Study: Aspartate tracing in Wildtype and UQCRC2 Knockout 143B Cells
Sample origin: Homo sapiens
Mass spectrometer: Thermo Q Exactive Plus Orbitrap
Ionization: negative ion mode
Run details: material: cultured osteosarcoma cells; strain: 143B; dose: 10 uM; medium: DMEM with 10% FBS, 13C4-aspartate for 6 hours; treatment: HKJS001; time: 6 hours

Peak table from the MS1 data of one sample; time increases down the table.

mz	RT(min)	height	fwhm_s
186.077	13.08	4.0e4	10
135.055	13.08	3.1e4	13
91.930	13.08	2.9e4	81
127.050	13.08	2.5e4	26
108.020	13.11	3.7e4	12
206.046	13.11	3.3e4	12
154.061	13.11	2.9e4	13
88.039	13.13	1.7e5	109
213.083	13.13	4.8e4	20
105.018	13.13	3.4e4	42
195.085	13.15	6.8e4	26
126.055	13.15	4.1e4	95
99.007	13.15	3.8e4	79
125.899	13.15	3.1e4	7
152.070	13.15	2.9e4	16
116.933	13.15	2.8e4	10
156.077	13.15	2.6e4	14
164.045	13.15	2.6e4	6
126.018	13.15	2.4e4	10
211.133	13.18	4.4e4	74
150.055	13.18	2.6e4	13
253.076	13.18	2.6e4	22
157.115	13.20	7.3e4	17
157.128	13.20	6.3e4	12
193.046	13.20	3.9e4	28
214.926	13.20	2.9e4	7
119.034	13.20	2.5e4	12
141.018	13.20	2.3e4	6
99.080	13.20	2.3e4	10
151.075	13.23	3.2e4	67
158.943	13.23	3.2e4	26
78.965	13.23	2.8e4	15
116.933	13.23	2.7e4	7
157.102	13.23	2.7e4	9
179.055	13.23	2.4e4	14
72.008	13.23	2.4e4	9
154.069	13.25	3.1e4	20
170.899	13.25	2.3e4	13
157.129	13.28	6.5e4	10
178.058	13.28	5.8e4	23
144.073	13.28	2.9e4	12
142.094	13.28	2.7e4	6
189.077	13.30	4.4e4	19
125.034	13.30	4.4e4	25
97.039	13.30	3.7e4	12
84.008	13.30	3.6e4	33
113.034	13.30	3.6e4	83
195.138	13.30	2.4e4	29
125.899	13.32	3.8e4	6
159.893	13.32	3.4e4	66
201.149	13.32	2.7e4	9
161.893	13.32	2.6e4	15
181.086	13.35	4.6e4	36
129.037	13.35	3.3e4	119
116.932	13.35	2.7e4	6
168.910	13.35	2.5e4	16
164.894	13.35	2.4e4	6
145.051	13.37	8.8e4	6
82.040	13.37	5.1e4	33
186.077	13.37	3.8e4	10
133.990	13.37	3.6e4	39
100.924	13.37	2.5e4	6
183.065	13.37	2.5e4	22
105.033	13.40	3.9e4	154
108.020	13.40	3.7e4	23
196.928	13.40	2.3e4	9
98.023	13.42	1.9e5	41
157.115	13.42	6.4e4	15
135.055	13.44	3.3e4	15
149.046	13.44	2.9e4	10
105.054	13.44	2.8e4	42
119.034	13.44	2.7e4	12
202.072	13.44	2.4e4	6
115.039	13.47	2.2e5	25
107.043	13.47	4.3e4	17
122.043	13.47	3.4e4	9
214.188	13.47	2.5e4	28
178.883	13.47	2.4e4	7
147.066	13.49	2.7e4	10
172.097	13.49	2.2e4	9
114.933	13.52	2.2e5	15
214.926	13.52	2.4e4	20
134.981	13.52	2.3e4	7
143.034	13.54	3.1e4	31
195.138	13.54	3.1e4	17
109.028	13.54	3.0e4	39
111.080	13.54	2.5e4	39
101.023	13.57	2.3e5	108
157.116	13.57	7.0e4	10
172.976	13.57	3.6e4	35
152.070	13.57	3.1e4	25
184.097	13.57	2.9e4	20
237.134	13.57	2.8e4	13
145.050	13.59	9.1e4	23
123.080	13.59	3.5e4	45
175.061	13.59	3.2e4	7
198.917	13.59	3.0e4	25
100.003	13.59	2.3e4	12
73.028	13.61	1.3e5	132
150.055	13.61	2.9e4	15
157.128	13.66	6.9e4	7
194.939	13.66	5.0e4	205
125.899	13.66	3.5e4	22
127.050	13.66	2.4e4	10
194.946	13.66	2.4e4	9
140.034	13.66	2.3e4	19
94.992	13.69	1.8e5	92
74.992	13.71	1.8e5	151
157.117	13.71	4.9e4	6
196.975	13.71	3.9e4	13
116.933	13.71	3.4e4	29
141.018	13.71	3.3e4	32
144.073	13.71	3.2e4	23
146.045	13.71	2.8e4	7
201.149	13.71	2.3e4	12
126.091	13.74	2.9e4	7
170.899	13.74	2.9e4	20
196.928	13.74	2.7e4	13
126.018	13.74	2.3e4	10
157.128	13.76	6.7e4	23
84.008	13.76	3.6e4	7
120.971	13.76	3.3e4	23
186.084	13.76	2.4e4	26
157.115	13.78	6.2e4	10
118.008	13.78	4.0e4	35
122.060	13.78	2.5e4	6
201.077	13.78	2.4e4	10
211.170	13.78	2.3e4	23
126.029	13.78	2.3e4	6
214.926	13.78	2.3e4	6
94.992	13.81	1.8e5	9
156.102	13.81	3.4e4	12
136.995	13.81	2.8e4	45
214.188	13.81	2.6e4	12
134.981	13.81	2.4e4	12
130.040	13.83	8.4e4	7
107.024	13.83	3.8e4	7
189.077	13.83	3.8e4	6
144.065	13.83	3.4e4	50
228.088	13.83	2.5e4	6
197.902	13.83	2.3e4	7
122.966	13.83	2.3e4	33
183.066	13.86	2.8e4	23
187.106	13.86	2.7e4	7
146.045	13.86	2.5e4	6
157.128	13.88	7.4e4	39
158.081	13.88	3.4e4	124
116.931	13.88	3.1e4	26
194.914	13.88	2.5e4	23
157.115	13.91	5.9e4	9
214.070	13.91	4.4e4	64
115.039	13.93	2.2e5	42
149.060	13.93	2.6e4	15
107.043	13.95	4.1e4	16
105.018	13.95	3.5e4	74
195.138	13.95	2.9e4	25
116.070	13.98	2.1e5	32
157.115	13.98	5.9e4	9
108.020	13.98	3.5e4	6
158.943	13.98	3.3e4	54
143.034	13.98	3.1e4	39
111.080	13.98	2.5e4	26
83.024	14.00	2.3e5	6
145.050	14.00	1.4e5	10
148.050	14.00	1.3e5	10
122.035	14.00	1.1e5	10
134.035	14.00	1.1e5	6
136.050	14.00	1.0e5	10
92.024	14.00	9.8e4	19
121.051	14.00	9.2e4	17
105.044	14.00	8.5e4	19
133.051	14.00	7.6e4	6
118.040	14.00	7.3e4	22
107.024	14.00	7.1e4	7
150.066	14.00	6.3e4	6
124.050	14.00	4.9e4	13
187.061	14.00	4.1e4	22
97.039	14.00	4.1e4	7
125.034	14.00	3.8e4	10
198.077	14.00	3.5e4	7
125.899	14.00	2.8e4	9
168.910	14.00	2.7e4	54
97.064	14.00	2.4e4	18
178.883	14.00	2.3e4	12
151.075	14.03	3.2e4	16
157.116	14.05	6.3e4	15
122.966	14.05	2.5e4	10
92.020	14.05	2.3e4	9
133.086	14.08	3.4e4	168
108.020	14.08	3.1e4	12
116.923	14.08	2.9e4	12
152.070	14.10	3.0e4	95
137.890	14.10	2.7e4	9
214.858	14.10	2.3e4	26
214.070	14.13	3.9e4	51
77.968	14.13	3.1e4	51
99.080	14.13	2.6e4	36
198.113	14.13	2.4e4	7
149.060	14.15	2.8e4	7
211.169	14.15	2.6e4	26
116.923	14.17	3.7e4	10
198.923	14.17	2.9e4	64
146.045	14.17	2.5e4	28
187.106	14.17	2.4e4	15
98.023	14.20	1.9e5	18
112.936	14.20	1.6e5	20
157.115	14.20	7.4e4	23
124.050	14.20	3.6e4	6
111.080	14.20	2.4e4	7
150.001	14.22	3.7e4	131
139.006	14.22	2.9e4	15
142.094	14.25	2.6e4	9
164.107	14.25	2.3e4	16
198.953	14.25	2.3e4	7
100.924	14.27	2.4e4	19
196.928	14.27	2.3e4	13
178.883	14.30	2.5e4	16
134.981	14.30	2.3e4	6
75.993	14.32	3.2e4	121
177.902	14.32	2.3e4	16
177.091	14.32	2.3e4	15
122.035	14.34	1.3e5	6
148.050	14.34	1.2e5	6
136.050	14.34	7.9e4	6
82.040	14.34	5.4e4	16
99.019	14.34	4.0e4	38
147.066	14.34	3.8e4	12
125.034	14.34	3.7e4	7
172.976	14.34	3.7e4	127
133.990	14.34	2.7e4	35
129.037	14.34	2.6e4	18
162.959	14.34	2.4e4	10
157.117	14.37	5.0e4	17
144.073	14.37	3.1e4	105
116.932	14.37	3.0e4	19
144.065	14.37	2.5e4	19
137.890	14.37	2.5e4	20
186.157	14.37	2.3e4	28
157.129	14.39	7.2e4	23
109.028	14.39	3.0e4	45
198.113	14.39	2.7e4	10
150.091	14.39	2.5e4	9
179.055	14.39	2.3e4	7
116.932	14.42	3.7e4	12
149.060	14.42	2.9e4	9
158.943	14.42	2.7e4	12
157.112	14.42	2.7e4	13
164.115	14.44	3.6e4	118
84.008	14.44	3.6e4	58
211.169	14.44	3.4e4	9
216.915	14.44	3.4e4	23
214.926	14.44	2.6e4	10
113.034	14.44	2.3e4	16
108.020	14.47	3.7e4	7
116.923	14.47	3.6e4	7
151.075	14.47	2.7e4	13
122.060	14.47	2.3e4	9
101.023	14.49	2.2e5	23
93.000	14.49	4.4e4	138
98.023	14.51	2.1e5	20
165.054	14.54	3.2e4	42
131.034	14.56	1.1e5	6
175.061	14.56	8.0e4	6
157.115	14.56	6.2e4	7
162.066	14.56	5.5e4	12
198.077	14.56	3.5e4	9
127.050	14.56	3.2e4	9
183.066	14.56	3.1e4	45
139.039	14.56	2.9e4	23
122.043	14.56	2.4e4	19
100.003	14.56	2.3e4	6
116.070	14.61	1.9e5	18
157.128	14.61	6.6e4	13
88.003	14.61	3.2e4	31
143.034	14.64	2.7e4	12
99.080	14.64	2.7e4	15
126.018	14.64	2.4e4	15
87.044	14.66	2.0e5	368
157.116	14.66	5.7e4	7
136.996	14.66	2.7e4	9
195.138	14.66	2.7e4	22
198.923	14.66	2.3e4	9
206.046	14.68	3.9e4	163
157.131	14.68	3.1e4	9
177.902	14.68	2.6e4	9
214.188	14.68	2.5e4	15
154.094	14.68	2.4e4	9
157.129	14.71	7.2e4	9
129.037	14.71	3.2e4	26
164.115	14.71	2.5e4	7
94.036	14.73	2.2e5	61
116.070	14.73	1.9e5	6
163.061	14.73	1.1e5	22
121.051	14.73	9.8e4	15
105.044	14.73	7.3e4	13
150.066	14.73	6.1e4	13
119.024	14.73	3.2e4	6
156.102	14.73	3.1e4	20
144.065	14.73	3.0e4	50
172.062	14.73	2.7e4	7
122.060	14.73	2.4e4	7
74.992	14.76	2.0e5	57
99.924	14.76	1.8e5	98
157.115	14.76	6.4e4	13
124.050	14.76	6.4e4	20
97.039	14.76	3.5e4	36
211.169	14.76	3.0e4	36
214.858	14.76	2.8e4	26
83.024	14.81	2.0e5	26
145.050	14.81	1.8e5	10
131.034	14.81	1.1e5	7
107.024	14.81	9.5e4	10
108.020	14.81	5.8e4	13
138.909	14.81	3.5e4	82
116.932	14.81	3.4e4	9
201.149	14.81	3.3e4	16
122.043	14.81	3.0e4	7
214.189	14.81	2.6e4	39
139.039	14.81	2.6e4	9
186.084	14.81	2.4e4	15
116.932	14.83	2.4e4	6
111.080	14.83	2.2e4	9
108.020	14.85	3.7e4	7
168.910	14.85	3.1e4	95
91.930	14.85	2.9e4	29
105.033	14.88	3.9e4	63
116.070	14.90	2.1e5	29
146.045	14.90	4.7e4	7
164.115	14.90	3.2e4	47
157.116	14.93	7.1e4	19
157.128	14.93	6.3e4	7
116.923	14.93	3.9e4	17
187.061	14.93	3.9e4	15
150.055	14.93	2.8e4	23
116.024	14.93	2.7e4	9
119.060	14.93	2.7e4	7
115.039	14.95	2.2e5	19
133.051	14.95	6.8e4	10
90.922	14.95	3.9e4	55
165.054	14.95	3.6e4	12
84.008	14.95	3.5e4	6
173.046	14.95	3.5e4	7
116.931	14.95	3.3e4	7
133.065	14.95	3.2e4	50
78.965	14.95	2.7e4	10
158.943	14.95	2.6e4	9
94.036	14.98	2.1e5	23
122.035	14.98	1.1e5	16
120.055	14.98	1.0e5	19
131.035	14.98	1.0e5	9
134.035	14.98	1.0e5	19
136.050	14.98	9.0e4	19
130.040	14.98	8.2e4	12
119.024	14.98	4.9e4	12
162.066	14.98	4.8e4	19
147.066	14.98	4.8e4	13
110.035	14.98	4.3e4	19
144.055	14.98	4.3e4	9
160.050	14.98	4.3e4	12
146.071	14.98	4.0e4	7
93.008	14.98	3.9e4	12
172.062	14.98	3.8e4	7
189.077	14.98	3.6e4	13
186.077	14.98	3.5e4	15
133.039	14.98	3.5e4	12
202.072	14.98	3.3e4	15
135.055	14.98	3.2e4	17
201.077	14.98	3.0e4	7
177.077	14.98	3.0e4	13
216.088	14.98	2.5e4	6
123.019	14.98	2.3e4	10
181.086	15.00	4.1e4	7
151.050	15.00	2.8e4	7
120.044	15.00	2.6e4	31
139.006	15.00	2.6e4	6
109.028	15.05	3.1e4	39
138.909	15.05	3.0e4	9
139.050	15.05	2.7e4	12
72.008	15.05	2.5e4	7
99.080	15.05	2.5e4	26
116.923	15.07	3.9e4	12
159.893	15.07	3.0e4	9
105.054	15.07	2.3e4	32
157.115	15.10	7.0e4	15
77.968	15.10	2.9e4	10
142.094	15.10	2.4e4	13
184.097	15.12	3.0e4	31
84.008	15.12	2.6e4	16
156.138	15.12	2.3e4	12
186.084	15.15	2.6e4	25
141.018	15.15	2.4e4	13
105.018	15.17	2.6e4	9
214.070	15.19	3.4e4	67
122.043	15.19	2.5e4	44
157.129	15.22	6.3e4	16
216.915	15.22	2.3e4	10
237.134	15.27	2.6e4	7
197.081	15.27	2.3e4	6
179.070	15.29	2.6e4	6
158.943	15.32	2.6e4	19
